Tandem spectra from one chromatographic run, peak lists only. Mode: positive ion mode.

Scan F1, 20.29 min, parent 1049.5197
big peaks (>30%):
1049.509	440.254	414.241	985.521
mid-size peaks (10-30%):
454.259	441.264	428.259	508.269	986.531	415.222	429.247	987.495	367.180	821.443	110.093	314.146
small peaks (<10%):
316.151	472.161	569.339	479.254	485.218	511.284	491.264	512.292	740.278	526.255	839.444	416.250

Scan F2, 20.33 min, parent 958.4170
big peaks (>30%):
687.384	390.187	434.167	391.185	436.158	435.167	564.242
mid-size peaks (10-30%):
323.134	686.377	419.160	349.148	279.084	387.216	462.154	431.204	565.242	688.358	379.197	509.259	113.059	357.374	343.209	369.184	392.214	715.371	378.203	439.196	493.128

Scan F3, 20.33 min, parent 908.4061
big peaks (>30%):
441.262	458.197	440.281	876.441	95.063	351.266	517.349	577.748	455.315	731.616	342.125	408.211	481.270	485.259	162.110	524.188	391.157	495.341	544.187	590.266	407.250	111.101	327.155	563.203	299.171	846.651	337.198	528.239

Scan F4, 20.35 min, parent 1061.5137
big peaks (>30%):
1061.509	454.269	428.256
mid-size peaks (10-30%):
455.274	833.445	110.092	997.515	999.518	493.318	328.157	406.198	834.467	464.239	456.262	580.272	429.259	998.530	601.267	539.263	430.241	521.279
small peaks (<10%):
424.206	541.218	628.272	111.100	499.240	670.158	299.995

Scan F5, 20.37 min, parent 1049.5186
big peaks (>30%):
1049.517	440.252	414.236	985.516
mid-size peaks (10-30%):
441.257	415.239	986.520	383.190	314.137	479.266	821.447	408.222
small peaks (<10%):
110.093	525.253	156.007	587.251	569.231	987.518	407.286	822.451	480.263	543.259	484.220	474.242	507.260	442.266	777.476	481.280

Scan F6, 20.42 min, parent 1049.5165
big peaks (>30%):
1049.516	440.254	414.238
mid-size peaks (10-30%):
985.514	441.257	986.519	156.013	110.095	383.196	415.238	821.449	408.221
small peaks (<10%):
479.262	314.137	525.261	112.021	987.520	822.448	155.082	569.241	587.249	111.092	484.224	507.258	442.258	407.292	543.261	481.275

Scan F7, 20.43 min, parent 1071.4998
big peaks (>30%):
1071.497	799.455
mid-size peaks (10-30%):
800.459	436.219	503.255	462.233
small peaks (<10%):
547.234	863.454	677.313	437.223	387.236	801.461	489.244	504.257	557.242	487.234	843.433	1007.498	591.240	548.250	463.226	513.244	864.456	678.314	809.446	406.183	514.235	755.480

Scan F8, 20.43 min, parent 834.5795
big peaks (>30%):
520.270	694.189	345.176	475.196	518.263	407.309	495.288	496.242	786.247	354.229	498.246	445.227	297.189	314.145	471.228	369.195	470.269	162.023	482.307	510.214	443.283	447.178	452.263	485.287	256.136	322.124	331.253	271.029

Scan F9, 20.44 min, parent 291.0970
big peaks (>30%):
291.094
mid-size peaks (10-30%):
91.048
small peaks (<10%):
129.061	130.065	92.051	141.036	109.059	274.198	133.095	104.033	114.048	207.115	143.062	95.080	115.053	161.060	289.151	51.076	131.066	272.160	273.119	142.071	279.093	274.099

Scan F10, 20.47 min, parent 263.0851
big peaks (>30%):
140.048	263.082
mid-size peaks (10-30%):
167.062	141.054
small peaks (<10%):
113.040	168.066	185.070	115.065	114.055	159.052	186.071

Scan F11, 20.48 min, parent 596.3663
big peaks (>30%):
381.263	363.253	399.281	345.242
mid-size peaks (10-30%):
382.260	364.264	295.232	97.023	279.223
small peaks (<10%):
317.249	109.025	346.240	596.373	121.101	277.215	400.262	383.265	594.405	323.260	327.237	107.083	371.192	399.771	364.146	307.110	594.213	325.258	359.114

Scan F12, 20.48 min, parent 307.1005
big peaks (>30%):
307.099	105.072	289.243	109.101	125.053	109.026	272.193	287.203	107.075	119.083	144.046	271.172
mid-size peaks (10-30%):
118.066	265.074	95.041	117.074	124.073	265.200	267.057	108.053	276.998	128.052	110.028	116.050	264.100	92.018	151.007	305.188

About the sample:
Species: Bacteria (unidentified marine isolate)
MS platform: micrOTOF-Q II
Sample: material: bacterial culture extract; extract: ethyl acetate; method: C18 reverse phase, ESI positive, micrOTOF-Q II; medium: A1 liquid medium; insecticidal activity class: C
Dataset: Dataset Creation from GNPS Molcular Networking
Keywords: Marine, Bacteria
Repository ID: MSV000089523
